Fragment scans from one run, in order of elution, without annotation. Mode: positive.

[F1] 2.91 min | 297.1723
151.120 ... 6 / 191.153 ... 6 / 193.043 ... 12 / 193.133 ... 6 / 205.017 ... 7 / 215.025 ... 6 / 222.078 ... 20 / 223.028 ... 11 / 233.165 ... 16 / 234.169 ... 6 / 237.034 ... 10 / 241.038 ... 14 / 251.174 ... 5 / 261.160 ... 34 / 262.161 ... 6 / 279.170 ... 61 / 280.173 ... 8 / 281.187 ... 9 / 295.071 ... 37 / 295.153 ... 8 / 295.198 ... 6 / 297.172 ... 100

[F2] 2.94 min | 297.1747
102.091 ... 21 / 123.117 ... 14 / 159.066 ... 9 / 191.154 ... 53 / 193.135 ... 9 / 202.107 ... 15 / 207.150 ... 16 / 213.043 ... 22 / 216.124 ... 11 / 219.149 ... 21 / 222.078 ... 11 / 231.054 ... 48 / 233.165 ... 19 / 237.160 ... 50 / 249.065 ... 29 / 251.175 ... 10 / 261.160 ... 55 / 279.171 ... 99 / 280.175 ... 13 / 295.071 ... 19 / 295.153 ... 14 / 297.177 ... 100

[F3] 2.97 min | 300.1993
81.070 ... 18 / 84.081 ... 12 / 99.043 ... 11 / 102.091 ... 73 / 115.039 ... 14 / 123.117 ... 51 / 128.106 ... 11 / 145.050 ... 38 / 159.066 ... 25 / 193.038 ... 9 / 193.139 ... 12 / 195.033 ... 12 / 202.107 ... 85 / 203.110 ... 9 / 207.150 ... 24 / 213.044 ... 42 / 216.123 ... 37 / 231.054 ... 100 / 232.057 ... 7 / 249.065 ... 63 / 250.068 ... 7 / 280.175 ... 7

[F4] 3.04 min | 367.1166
149.059 ... 10 / 152.032 ... 17 / 167.072 ... 11 / 173.038 ... 19 / 182.040 ... 10 / 187.076 ... 10 / 205.081 ... 17 / 207.099 ... 17 / 211.075 ... 17 / 217.078 ... 29 / 223.095 ... 36 / 235.085 ... 36 / 297.045 ... 12 / 327.177 ... 14 / 345.187 ... 28 / 347.201 ... 10 / 349.210 ... 13 / 351.186 ... 18 / 351.223 ... 15 / 365.145 ... 54 / 365.204 ... 21 / 367.117 ... 100

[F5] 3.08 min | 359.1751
105.033 ... 5 / 163.076 ... 6 / 167.070 ... 3 / 181.052 ... 8 / 197.050 ... 2 / 199.065 ... 30 / 200.069 ... 3 / 211.076 ... 6 / 215.059 ... 6 / 217.075 ... 75 / 218.078 ... 7 / 225.090 ... 3 / 233.071 ... 15 / 235.086 ... 100 / 236.089 ... 6 / 249.117 ... 2 / 253.096 ... 4 / 357.192 ... 2 / 357.239 ... 2 / 359.170 ... 2

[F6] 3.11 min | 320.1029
98.975 ... 43 / 116.986 ... 22 / 124.074 ... 23 / 132.080 ... 29 / 136.075 ... 57 / 137.062 ... 17 / 144.082 ... 18 / 154.124 ... 17 / 159.089 ... 42 / 164.071 ... 100 / 167.072 ... 45 / 181.049 ... 28 / 187.077 ... 32 / 188.071 ... 18 / 219.102 ... 19 / 248.115 ... 24 / 249.115 ... 32 / 301.155 ... 21 / 304.192 ... 17 / 305.117 ... 30 / 305.185 ... 21 / 306.121 ... 17

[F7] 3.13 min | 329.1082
98.975 ... 40 / 105.033 ... 40 / 116.985 ... 17 / 149.060 ... 95 / 153.055 ... 12 / 158.999 ... 10 / 167.071 ... 28 / 167.153 ... 11 / 177.007 ... 11 / 181.050 ... 100 / 187.073 ... 11 / 211.072 ... 12 / 249.114 ... 17 / 250.111 ... 12 / 263.173 ... 10 / 273.031 ... 10 / 281.184 ... 11 / 291.043 ... 18 / 311.237 ... 11 / 327.140 ... 14 / 327.182 ... 21 / 327.229 ... 29

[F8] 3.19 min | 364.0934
105.034 ... 11 / 111.079 ... 10 / 120.081 ... 21 / 123.044 ... 11 / 144.083 ... 10 / 153.055 ... 10 / 167.071 ... 17 / 179.002 ... 16 / 181.050 ... 100 / 182.053 ... 14 / 197.013 ... 18 / 215.023 ... 27 / 237.031 ... 13 / 255.018 ... 14 / 261.103 ... 16 / 273.029 ... 19 / 291.043 ... 23 / 297.026 ... 12 / 346.206 ... 10 / 348.220 ... 11 / 349.207 ... 13 / 362.203 ... 15

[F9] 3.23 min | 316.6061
98.975 ... 20 / 105.034 ... 43 / 107.050 ... 22 / 110.975 ... 12 / 116.986 ... 9 / 128.986 ... 13 / 132.077 ... 13 / 146.997 ... 10 / 149.060 ... 100 / 150.064 ... 12 / 151.040 ... 11 / 159.081 ... 13 / 167.070 ... 26 / 177.054 ... 8 / 181.051 ... 11 / 185.119 ... 10 / 187.076 ... 13 / 204.079 ... 6 / 219.101 ... 7 / 249.113 ... 32 / 265.144 ... 6 / 275.018 ... 6

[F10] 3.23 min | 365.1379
137.061 ... 10 / 149.061 ... 19 / 158.998 ... 10 / 159.079 ... 10 / 161.094 ... 12 / 167.070 ... 100 / 181.047 ... 14 / 209.082 ... 14 / 219.101 ... 11 / 231.101 ... 12 / 249.115 ... 33 / 251.090 ... 19 / 327.171 ... 11 / 345.180 ... 25 / 346.191 ... 10 / 347.204 ... 12 / 347.231 ... 11 / 349.165 ... 17 / 349.209 ... 21 / 363.148 ... 16 / 363.189 ... 30 / 365.142 ... 57

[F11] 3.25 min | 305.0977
98.974 ... 30 / 105.069 ... 21 / 128.986 ... 23 / 159.084 ... 24 / 162.091 ... 22 / 163.088 ... 24 / 167.070 ... 47 / 176.071 ... 19 / 180.104 ... 22 / 181.050 ... 100 / 181.090 ... 20 / 182.053 ... 36 / 187.078 ... 27 / 218.086 ... 20 / 229.075 ... 31 / 231.089 ... 19 / 247.088 ... 37 / 249.115 ... 19 / 271.087 ... 19 / 288.196 ... 21 / 289.144 ... 26 / 303.171 ... 26

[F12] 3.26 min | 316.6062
98.975 ... 39 / 105.034 ... 38 / 107.049 ... 10 / 110.975 ... 15 / 116.986 ... 18 / 128.986 ... 20 / 146.997 ... 15 / 149.060 ... 100 / 150.063 ... 11 / 159.081 ... 27 / 167.071 ... 40 / 177.007 ... 9 / 181.051 ... 19 / 181.085 ... 11 / 187.076 ... 31 / 204.078 ... 9 / 209.046 ... 10 / 214.015 ... 10 / 219.103 ... 16 / 229.040 ... 11 / 232.026 ... 17 / 249.113 ... 50

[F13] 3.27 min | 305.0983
98.975 ... 25 / 110.976 ... 14 / 116.986 ... 11 / 128.987 ... 13 / 131.086 ... 10 / 136.077 ... 21 / 138.090 ... 20 / 146.097 ... 12 / 159.081 ... 11 / 162.092 ... 16 / 164.071 ... 27 / 167.071 ... 26 / 177.008 ... 11 / 181.050 ... 100 / 182.054 ... 29 / 187.077 ... 19 / 211.070 ... 10 / 219.018 ... 11 / 237.029 ... 21 / 249.111 ... 17 / 290.214 ... 29 / 303.176 ... 12

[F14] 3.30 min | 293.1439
133.065 ... 30 / 139.053 ... 15 / 147.081 ... 19 / 153.091 ... 16 / 161.066 ... 40 / 163.028 ... 40 / 181.042 ... 33 / 183.080 ... 17 / 185.084 ... 55 / 186.089 ... 15 / 189.045 ... 20 / 205.092 ... 15 / 207.055 ... 57 / 233.070 ... 44 / 249.119 ... 22 / 251.081 ... 59 / 271.132 ... 29 / 277.097 ... 35 / 277.193 ... 19 / 291.123 ... 24 / 291.172 ... 14 / 293.143 ... 100

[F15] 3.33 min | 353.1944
107.050 ... 3 / 137.059 ... 8 / 146.060 ... 11 / 151.041 ... 3 / 160.077 ... 3 / 179.118 ... 3 / 181.050 ... 8 / 188.070 ... 4 / 192.067 ... 7 / 205.097 ... 5 / 218.117 ... 3 / 247.091 ... 3 / 317.225 ... 3 / 333.170 ... 7 / 333.221 ... 4 / 335.195 ... 3 / 335.230 ... 5 / 336.232 ... 3 / 337.212 ... 8 / 351.178 ... 36 / 351.223 ... 10 / 353.194 ... 100

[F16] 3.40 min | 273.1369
81.071 ... 8 / 119.036 ... 6 / 123.081 ... 6 / 133.060 ... 7 / 133.101 ... 6 / 142.065 ... 40 / 151.070 ... 100 / 160.076 ... 64 / 171.031 ... 8 / 181.133 ... 6 / 185.049 ... 16 / 189.044 ... 11 / 193.134 ... 8 / 203.060 ... 25 / 209.049 ... 7 / 215.060 ... 7 / 221.070 ... 9 / 227.061 ... 19 / 229.076 ... 7 / 245.071 ... 33 / 247.084 ... 10 / 263.081 ... 17

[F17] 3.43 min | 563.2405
227.060 ... 4 / 245.071 ... 15 / 263.081 ... 24 / 264.086 ... 3 / 267.157 ... 2 / 285.132 ... 2 / 301.098 ... 38 / 302.101 ... 6 / 319.108 ... 100 / 320.112 ... 15 / 321.112 ... 3 / 563.241 ... 7

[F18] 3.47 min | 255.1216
95.061 ... 5 / 96.068 ... 5 / 109.076 ... 5 / 137.107 ... 7 / 138.116 ... 27 / 139.123 ... 12 / 151.123 ... 12 / 152.130 ... 8 / 153.139 ... 18 / 164.134 ... 4 / 167.118 ... 45 / 168.120 ... 6 / 181.134 ... 15 / 193.170 ... 5 / 207.187 ... 27 / 208.188 ... 4 / 209.166 ... 6 / 235.182 ... 100 / 236.183 ... 21 / 237.194 ... 5 / 245.072 ... 6 / 253.192 ... 60

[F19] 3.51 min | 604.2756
227.060 ... 8 / 245.071 ... 28 / 246.074 ... 2 / 263.082 ... 55 / 264.085 ... 5 / 281.092 ... 4 / 415.167 ... 100 / 416.170 ... 20 / 417.172 ... 4 / 433.177 ... 5

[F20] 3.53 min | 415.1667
171.034 ... 2 / 189.044 ... 5 / 209.050 ... 7 / 227.060 ... 30 / 228.064 ... 3 / 245.071 ... 92 / 246.074 ... 10 / 263.082 ... 100 / 264.085 ... 12 / 281.092 ... 5 / 413.264 ... 3 / 415.167 ... 7

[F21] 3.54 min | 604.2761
227.060 ... 9 / 245.071 ... 33 / 246.074 ... 3 / 263.082 ... 73 / 264.085 ... 7 / 281.092 ... 5 / 415.167 ... 100 / 416.170 ... 19 / 417.171 ... 4 / 433.177 ... 6

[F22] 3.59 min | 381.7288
89.060 ... 23 / 107.049 ... 27 / 133.086 ... 17 / 158.998 ... 12 / 177.009 ... 7 / 177.113 ... 10 / 207.056 ... 7 / 225.111 ... 6 / 233.072 ... 7 / 251.080 ... 9 / 257.128 ... 9 / 258.137 ... 100 / 259.140 ... 15 / 268.097 ... 7 / 277.097 ... 8 / 291.090 ... 9 / 359.184 ... 10 / 365.194 ... 8 / 365.244 ... 10 / 379.173 ... 15 / 379.212 ... 21 / 380.218 ... 12

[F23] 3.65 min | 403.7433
89.060 ... 84 / 105.034 ... 43 / 133.088 ... 100 / 167.069 ... 24 / 177.114 ... 44 / 181.051 ... 30 / 197.015 ... 36 / 206.120 ... 33 / 207.053 ... 34 / 215.023 ... 26 / 218.102 ... 29 / 225.146 ... 33 / 233.077 ... 60 / 251.081 ... 44 / 267.058 ... 23 / 277.098 ... 35 / 285.063 ... 24 / 348.089 ... 26 / 381.197 ... 35 / 401.207 ... 25 / 401.269 ... 26 / 402.237 ... 32

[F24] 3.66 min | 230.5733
77.039 ... 9 / 95.050 ... 12 / 100.991 ... 2 / 105.034 ... 100 / 106.038 ... 9 / 117.002 ... 3 / 119.002 ... 3 / 137.013 ... 2 / 145.018 ... 3 / 149.061 ... 46 / 150.064 ... 7 / 160.992 ... 15 / 163.029 ... 7 / 179.003 ... 34 / 180.006 ... 4 / 181.040 ... 4 / 197.013 ... 55 / 198.017 ... 4 / 215.024 ... 75 / 216.028 ... 7

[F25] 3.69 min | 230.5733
77.039 ... 8 / 95.049 ... 10 / 105.034 ... 100 / 106.038 ... 9 / 117.001 ... 3 / 119.003 ... 2 / 145.018 ... 2 / 149.061 ... 47 / 150.064 ... 7 / 160.992 ... 15 / 163.029 ... 5 / 179.003 ... 33 / 180.007 ... 3 / 181.040 ... 3 / 197.014 ... 51 / 198.017 ... 4 / 215.024 ... 71 / 216.027 ... 6

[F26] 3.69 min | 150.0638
77.039 ... 21 / 78.042 ... 2 / 95.050 ... 27 / 96.053 ... 2 / 105.035 ... 100 / 106.038 ... 10

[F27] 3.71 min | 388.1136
105.034 ... 58 / 107.049 ... 8 / 137.060 ... 7 / 149.060 ... 21 / 153.056 ... 12 / 160.993 ... 14 / 163.028 ... 14 / 172.133 ... 6 / 179.003 ... 26 / 181.050 ... 100 / 182.056 ... 8 / 185.082 ... 11 / 197.013 ... 43 / 215.024 ... 67 / 230.072 ... 26 / 249.047 ... 9 / 267.056 ... 41 / 282.084 ... 23 / 283.087 ... 8 / 285.067 ... 58 / 286.069 ... 7 / 385.274 ... 8

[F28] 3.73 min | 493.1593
105.034 ... 13 / 151.039 ... 27 / 153.056 ... 11 / 179.003 ... 8 / 181.051 ... 100 / 182.055 ... 12 / 185.082 ... 20 / 197.013 ... 15 / 215.025 ... 25 / 224.055 ... 8 / 233.079 ... 21 / 237.093 ... 8 / 267.056 ... 27 / 279.141 ... 25 / 281.137 ... 30 / 283.154 ... 10 / 285.066 ... 43 / 297.151 ... 24 / 301.098 ... 11 / 388.114 ... 16 / 403.096 ... 10 / 491.268 ... 8

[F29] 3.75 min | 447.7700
89.060 ... 79 / 133.086 ... 100 / 144.077 ... 29 / 166.092 ... 15 / 177.113 ... 53 / 181.049 ... 18 / 207.051 ... 16 / 218.103 ... 14 / 221.140 ... 17 / 233.079 ... 97 / 234.083 ... 47 / 235.087 ... 48 / 235.135 ... 16 / 240.111 ... 22 / 251.082 ... 23 / 257.071 ... 19 / 275.082 ... 17 / 277.098 ... 20 / 425.232 ... 19 / 445.235 ... 27 / 445.282 ... 27 / 446.243 ... 22

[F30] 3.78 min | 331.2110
105.033 ... 14 / 109.102 ... 2 / 111.080 ... 2 / 121.101 ... 2 / 125.061 ... 3 / 133.103 ... 2 / 137.096 ... 2 / 147.116 ... 2 / 149.060 ... 42 / 149.100 ... 2 / 150.064 ... 4 / 167.107 ... 2 / 229.077 ... 2 / 247.088 ... 2 / 257.107 ... 2 / 257.135 ... 2 / 259.090 ... 2 / 283.088 ... 2 / 301.098 ... 6 / 312.256 ... 2 / 329.195 ... 4 / 331.211 ... 100

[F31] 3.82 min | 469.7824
89.060 ... 5 / 110.071 ... 11 / 133.087 ... 6 / 156.078 ... 21 / 180.103 ... 3 / 197.131 ... 3 / 233.082 ... 4 / 257.077 ... 3 / 261.109 ... 5 / 271.146 ... 4 / 275.082 ... 5 / 285.162 ... 16 / 343.168 ... 12 / 344.176 ... 100 / 345.179 ... 17 / 346.182 ... 3 / 351.146 ... 3 / 447.097 ... 3 / 451.285 ... 4 / 467.231 ... 16 / 467.267 ... 25 / 468.263 ... 17

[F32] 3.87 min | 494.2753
89.060 ... 11 / 120.081 ... 5 / 123.082 ... 4 / 128.071 ... 16 / 133.085 ... 11 / 149.059 ... 4 / 159.090 ... 5 / 166.089 ... 5 / 177.112 ... 6 / 181.056 ... 4 / 184.074 ... 9 / 233.082 ... 7 / 267.157 ... 8 / 283.154 ... 7 / 474.293 ... 8 / 474.362 ... 100 / 475.364 ... 30 / 476.364 ... 6 / 491.264 ... 24 / 492.267 ... 16 / 492.320 ... 10 / 494.276 ... 82

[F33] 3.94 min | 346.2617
95.085 ... 43 / 105.034 ... 52 / 107.086 ... 59 / 109.102 ... 61 / 123.080 ... 53 / 125.096 ... 60 / 127.112 ... 43 / 130.123 ... 97 / 133.101 ... 50 / 142.123 ... 56 / 149.098 ... 59 / 153.091 ... 45 / 154.123 ... 51 / 155.107 ... 86 / 160.135 ... 47 / 173.120 ... 48 / 184.136 ... 77 / 189.116 ... 46 / 196.134 ... 82 / 211.134 ... 44 / 259.086 ... 94 / 277.097 ... 100

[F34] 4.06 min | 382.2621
107.086 ... 2 / 121.065 ... 2 / 123.044 ... 2 / 123.082 ... 2 / 124.076 ... 3 / 167.071 ... 3 / 179.131 ... 3 / 215.131 ... 2 / 262.219 ... 6 / 289.230 ... 3 / 290.215 ... 64 / 291.217 ... 14 / 308.225 ... 12 / 309.228 ... 3 / 362.271 ... 2 / 363.268 ... 2 / 364.254 ... 3 / 365.198 ... 2 / 379.216 ... 3 / 380.214 ... 5 / 380.263 ... 6 / 382.263 ... 100

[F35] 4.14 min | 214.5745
84.961 ... 5 / 105.034 ... 7 / 107.049 ... 5 / 119.086 ... 4 / 134.023 ... 6 / 138.035 ... 4 / 143.027 ... 12 / 152.032 ... 100 / 159.038 ... 4 / 159.095 ... 7 / 160.101 ... 36 / 161.038 ... 27 / 163.044 ... 8 / 165.040 ... 16 / 165.070 ... 5 / 172.048 ... 13 / 173.051 ... 4 / 174.046 ... 4 / 194.075 ... 4 / 195.083 ... 4 / 199.067 ... 5 / 211.078 ... 6

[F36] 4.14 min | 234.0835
105.035 ... 11 / 132.083 ... 18 / 133.020 ... 7 / 143.026 ... 17 / 146.098 ... 9 / 147.093 ... 8 / 152.032 ... 100 / 161.038 ... 21 / 165.040 ... 40 / 172.048 ... 29 / 174.041 ... 8 / 176.110 ... 14 / 177.117 ... 9 / 185.053 ... 8 / 188.106 ... 8 / 190.160 ... 31 / 197.013 ... 9 / 203.065 ... 11 / 211.076 ... 8 / 215.024 ... 10 / 217.074 ... 9 / 232.171 ... 11

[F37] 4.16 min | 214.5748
84.960 ... 4 / 95.086 ... 4 / 105.034 ... 11 / 106.038 ... 6 / 137.036 ... 4 / 143.027 ... 15 / 152.032 ... 100 / 153.070 ... 5 / 159.041 ... 4 / 160.101 ... 16 / 161.038 ... 29 / 164.051 ... 4 / 165.043 ... 11 / 165.073 ... 6 / 172.048 ... 15 / 174.045 ... 5 / 175.027 ... 4 / 181.055 ... 5 / 183.081 ... 5 / 193.038 ... 4 / 194.073 ... 7 / 211.072 ... 6

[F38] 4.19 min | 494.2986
396.330 ... 50 / 397.333 ... 15 / 398.338 ... 2 / 414.341 ... 100 / 415.345 ... 30 / 416.347 ... 4 / 491.272 ... 4 / 492.272 ... 3 / 492.329 ... 3 / 494.298 ... 20

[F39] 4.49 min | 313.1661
95.086 ... 7 / 105.035 ... 52 / 106.038 ... 6 / 107.049 ... 5 / 107.086 ... 7 / 119.084 ... 6 / 121.102 ... 6 / 125.098 ... 7 / 131.086 ... 5 / 133.103 ... 5 / 147.118 ... 7 / 149.062 ... 100 / 149.098 ... 5 / 150.064 ... 8 / 151.124 ... 5 / 155.143 ... 5 / 163.113 ... 6 / 197.015 ... 9 / 212.203 ... 35 / 215.026 ... 13 / 293.216 ... 5 / 313.167 ... 23

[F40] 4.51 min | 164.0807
77.040 ... 24 / 95.050 ... 30 / 96.053 ... 3 / 105.036 ... 100 / 106.041 ... 7

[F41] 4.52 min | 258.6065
77.039 ... 3 / 95.051 ... 4 / 105.035 ... 100 / 106.038 ... 9 / 151.030 ... 2 / 160.993 ... 9 / 163.077 ... 39 / 164.080 ... 5 / 179.004 ... 18 / 197.015 ... 29 / 198.019 ... 3 / 211.032 ... 3 / 215.025 ... 43 / 216.028 ... 5 / 229.042 ... 2 / 233.036 ... 3

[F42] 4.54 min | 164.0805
77.040 ... 21 / 95.050 ... 27 / 96.053 ... 3 / 105.035 ... 100 / 106.039 ... 10

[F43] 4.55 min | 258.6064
77.040 ... 3 / 95.049 ... 4 / 105.035 ... 100 / 106.039 ... 9 / 133.019 ... 3 / 160.993 ... 12 / 163.077 ... 36 / 164.081 ... 4 / 179.004 ... 22 / 180.008 ... 3 / 191.063 ... 2 / 197.015 ... 41 / 198.018 ... 3 / 211.031 ... 3 / 215.026 ... 62 / 216.029 ... 4 / 229.041 ... 2 / 233.036 ... 4

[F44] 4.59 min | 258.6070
77.039 ... 3 / 95.050 ... 3 / 105.035 ... 93 / 106.038 ... 8 / 112.992 ... 4 / 115.008 ... 3 / 117.003 ... 3 / 121.067 ... 2 / 131.003 ... 4 / 151.030 ... 3 / 160.993 ... 18 / 163.078 ... 31 / 164.081 ... 5 / 179.004 ... 42 / 180.007 ... 4 / 189.045 ... 3 / 191.062 ... 5 / 197.015 ... 71 / 198.018 ... 6 / 215.026 ... 100 / 216.030 ... 10 / 233.036 ... 6

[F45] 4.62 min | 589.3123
261.114 ... 100 / 262.117 ... 12 / 299.143 ... 8 / 333.189 ... 5 / 346.197 ... 8 / 348.213 ... 16 / 349.209 ... 9 / 351.221 ... 5 / 353.235 ... 74 / 354.238 ... 12 / 387.211 ... 8 / 392.204 ... 14 / 405.211 ... 5 / 406.218 ... 14 / 421.241 ... 17 / 422.246 ... 5 / 447.223 ... 6 / 464.225 ... 85 / 465.232 ... 79 / 466.239 ... 40 / 467.242 ... 8 / 589.312 ... 28

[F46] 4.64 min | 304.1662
105.035 ... 38 / 160.993 ... 25 / 179.004 ... 41 / 189.046 ... 8 / 191.061 ... 18 / 197.015 ... 79 / 209.073 ... 13 / 213.083 ... 16 / 215.025 ... 100 / 229.078 ... 13 / 231.092 ... 31 / 233.037 ... 11 / 243.092 ... 11 / 247.089 ... 24 / 251.100 ... 15 / 253.114 ... 10 / 269.111 ... 60 / 270.116 ... 9 / 271.124 ... 17 / 287.121 ... 77 / 288.123 ... 10 / 295.091 ... 14

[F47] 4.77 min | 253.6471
85.068 ... 10 / 91.056 ... 10 / 95.086 ... 11 / 105.035 ... 100 / 119.088 ... 10 / 121.103 ... 9 / 145.106 ... 15 / 163.078 ... 29 / 171.036 ... 22 / 189.048 ... 45 / 197.051 ... 15 / 199.066 ... 17 / 201.046 ... 13 / 207.189 ... 26 / 209.050 ... 15 / 215.061 ... 10 / 217.085 ... 10 / 224.129 ... 10 / 227.062 ... 38 / 233.074 ... 9 / 245.074 ... 99 / 246.076 ... 13

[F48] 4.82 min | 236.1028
83.087 ... 8 / 105.035 ... 34 / 131.002 ... 9 / 149.014 ... 17 / 153.024 ... 21 / 165.024 ... 10 / 171.035 ... 54 / 175.031 ... 10 / 183.036 ... 14 / 189.046 ... 76 / 193.042 ... 12 / 197.051 ... 9 / 199.066 ... 9 / 201.047 ... 21 / 207.057 ... 27 / 209.052 ... 42 / 215.062 ... 10 / 217.077 ... 8 / 219.056 ... 9 / 227.062 ... 100 / 228.068 ... 8 / 231.057 ... 8

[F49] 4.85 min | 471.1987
227.063 ... 17 / 227.130 ... 6 / 233.080 ... 6 / 245.073 ... 52 / 246.077 ... 6 / 259.089 ... 6 / 261.114 ... 21 / 263.084 ... 59 / 283.088 ... 8 / 301.101 ... 52 / 302.105 ... 7 / 319.112 ... 23 / 353.253 ... 11 / 429.269 ... 100 / 430.271 ... 25 / 445.233 ... 10 / 447.279 ... 23 / 463.247 ... 6 / 468.345 ... 6 / 469.251 ... 8 / 469.339 ... 8 / 471.199 ... 67

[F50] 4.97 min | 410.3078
109.103 ... 5 / 114.068 ... 100 / 115.070 ... 6 / 125.098 ... 7 / 135.119 ... 4 / 153.130 ... 8 / 158.118 ... 4 / 165.130 ... 5 / 224.179 ... 34 / 225.181 ... 6 / 277.220 ... 14 / 285.107 ... 4 / 295.232 ... 39 / 296.234 ... 5 / 387.211 ... 6 / 392.298 ... 14 / 393.306 ... 5 / 394.336 ... 4 / 407.245 ... 7 / 408.250 ... 8 / 408.317 ... 12 / 410.308 ... 40

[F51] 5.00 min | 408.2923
109.102 ... 4 / 113.071 ... 5 / 114.068 ... 100 / 115.072 ... 5 / 140.047 ... 4 / 159.119 ... 4 / 224.179 ... 6 / 268.167 ... 4 / 277.221 ... 8 / 295.232 ... 33 / 296.236 ... 7 / 372.263 ... 5 / 387.214 ... 7 / 388.289 ... 4 / 389.288 ... 6 / 390.271 ... 6 / 391.301 ... 6 / 392.297 ... 14 / 405.232 ... 5 / 405.282 ... 5 / 406.235 ... 6 / 406.300 ... 20

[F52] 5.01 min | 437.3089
109.102 ... 3 / 119.088 ... 3 / 121.103 ... 3 / 123.057 ... 12 / 125.098 ... 3 / 141.068 ... 18 / 142.162 ... 4 / 145.102 ... 5 / 204.046 ... 4 / 247.090 ... 3 / 249.149 ... 4 / 418.282 ... 4 / 418.341 ... 18 / 419.303 ... 4 / 419.340 ... 6 / 421.352 ... 3 / 434.233 ... 3 / 434.269 ... 7 / 434.333 ... 10 / 435.279 ... 100 / 435.332 ... 15 / 437.307 ... 29

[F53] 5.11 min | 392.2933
95.085 ... 1 / 109.103 ... 1 / 114.067 ... 1 / 121.103 ... 1 / 123.084 ... 1 / 147.120 ... 2 / 159.120 ... 2 / 161.137 ... 1 / 170.122 ... 2 / 207.192 ... 1 / 346.282 ... 3 / 355.272 ... 1 / 358.281 ... 1 / 364.304 ... 5 / 365.305 ... 1 / 372.260 ... 3 / 374.278 ... 25 / 375.280 ... 7 / 376.290 ... 3 / 389.285 ... 2 / 390.278 ... 6 / 392.296 ... 100

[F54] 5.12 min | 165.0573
77.038 ... 11 / 84.961 ... 40 / 95.050 ... 10 / 102.970 ... 6 / 105.037 ... 40 / 106.037 ... 6 / 111.047 ... 5 / 119.000 ... 5 / 121.030 ... 100 / 122.040 ... 5 / 165.057 ... 9

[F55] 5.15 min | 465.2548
125.098 ... 7 / 128.145 ... 68 / 133.103 ... 7 / 149.025 ... 12 / 149.062 ... 37 / 154.125 ... 16 / 159.121 ... 7 / 172.136 ... 36 / 245.082 ... 14 / 282.248 ... 27 / 355.269 ... 38 / 356.277 ... 7 / 413.316 ... 8 / 446.332 ... 19 / 447.251 ... 7 / 447.335 ... 9 / 462.258 ... 12 / 462.330 ... 27 / 463.242 ... 37 / 463.275 ... 55 / 463.332 ... 27 / 465.257 ... 100

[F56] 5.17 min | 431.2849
107.087 ... 1 / 119.089 ... 1 / 133.103 ... 1 / 145.103 ... 2 / 147.119 ... 2 / 159.120 ... 2 / 161.136 ... 1 / 173.135 ... 1 / 199.151 ... 2 / 213.169 ... 2 / 227.182 ... 1 / 245.155 ... 1 / 247.173 ... 1 / 254.205 ... 1 / 355.270 ... 20 / 356.273 ... 9 / 357.275 ... 4 / 393.217 ... 1 / 411.227 ... 6 / 412.233 ... 2 / 429.241 ... 9 / 431.285 ... 100

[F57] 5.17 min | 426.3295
119.087 ... 3 / 133.103 ... 3 / 145.104 ... 4 / 147.119 ... 4 / 159.120 ... 5 / 161.135 ... 3 / 199.152 ... 4 / 213.168 ... 7 / 227.183 ... 4 / 245.158 ... 7 / 247.173 ... 4 / 254.208 ... 3 / 261.190 ... 4 / 337.260 ... 4 / 355.270 ... 100 / 356.274 ... 27 / 357.277 ... 3 / 373.281 ... 9 / 374.284 ... 3 / 406.339 ... 3 / 411.230 ... 3 / 424.331 ... 3

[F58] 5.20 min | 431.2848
107.086 ... 1 / 119.087 ... 1 / 125.099 ... 1 / 145.103 ... 2 / 147.119 ... 2 / 159.120 ... 1 / 199.151 ... 2 / 213.167 ... 2 / 227.184 ... 1 / 245.158 ... 1 / 247.173 ... 1 / 254.208 ... 1 / 355.270 ... 22 / 356.274 ... 9 / 357.277 ... 5 / 393.217 ... 2 / 411.229 ... 6 / 412.231 ... 2 / 428.341 ... 1 / 429.240 ... 8 / 429.285 ... 2 / 431.285 ... 100

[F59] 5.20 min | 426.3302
119.087 ... 2 / 145.103 ... 4 / 147.119 ... 5 / 159.119 ... 5 / 161.135 ... 3 / 185.137 ... 2 / 199.152 ... 5 / 213.168 ... 7 / 227.146 ... 3 / 227.184 ... 4 / 245.158 ... 7 / 247.173 ... 4 / 254.207 ... 3 / 261.190 ... 3 / 273.190 ... 3 / 319.247 ... 2 / 337.260 ... 5 / 355.270 ... 100 / 356.273 ... 27 / 357.277 ... 3 / 373.280 ... 8 / 411.229 ... 4

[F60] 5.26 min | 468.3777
95.088 ... 6 / 109.103 ... 6 / 125.096 ... 5 / 133.103 ... 6 / 135.119 ... 7 / 142.162 ... 31 / 145.104 ... 5 / 154.125 ... 27 / 163.115 ... 9 / 172.136 ... 40 / 173.139 ... 5 / 227.132 ... 16 / 245.144 ... 5 / 261.113 ... 7 / 296.266 ... 12 / 326.239 ... 15 / 381.322 ... 5 / 465.255 ... 9 / 465.287 ... 7 / 466.294 ... 6 / 466.361 ... 7 / 468.379 ... 100

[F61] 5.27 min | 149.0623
77.040 ... 27 / 95.050 ... 28 / 105.036 ... 100 / 106.041 ... 5 / 121.029 ... 5 / 149.062 ... 13

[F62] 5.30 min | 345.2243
105.036 ... 26 / 123.057 ... 6 / 146.062 ... 29 / 147.059 ... 15 / 160.065 ... 7 / 161.074 ... 13 / 162.057 ... 9 / 163.079 ... 17 / 170.063 ... 7 / 172.042 ... 9 / 184.079 ... 17 / 185.079 ... 7 / 187.089 ... 11 / 205.065 ... 8 / 206.073 ... 18 / 216.070 ... 12 / 219.080 ... 30 / 284.207 ... 43 / 285.202 ... 100 / 286.207 ... 16 / 328.271 ... 6 / 345.223 ... 50

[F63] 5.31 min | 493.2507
105.072 ... 4 / 147.118 ... 3 / 149.062 ... 3 / 149.136 ... 3 / 159.119 ... 3 / 165.092 ... 4 / 246.159 ... 4 / 249.113 ... 5 / 269.140 ... 3 / 305.140 ... 4 / 357.288 ... 3 / 413.246 ... 7 / 431.253 ... 12 / 432.261 ... 4 / 449.266 ... 12 / 467.275 ... 14 / 468.283 ... 5 / 474.361 ... 3 / 490.325 ... 10 / 490.357 ... 11 / 491.310 ... 33 / 493.251 ... 100

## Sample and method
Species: Homo sapiens
Acquired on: impact
This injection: clinical group: type 1 diabetes; extract: methanol-water (1:1); material: feces; method: C18 reverse phase, positive ESI, Bruker Maxis Impact
Title: SEED Grants - - Fecal
Accession: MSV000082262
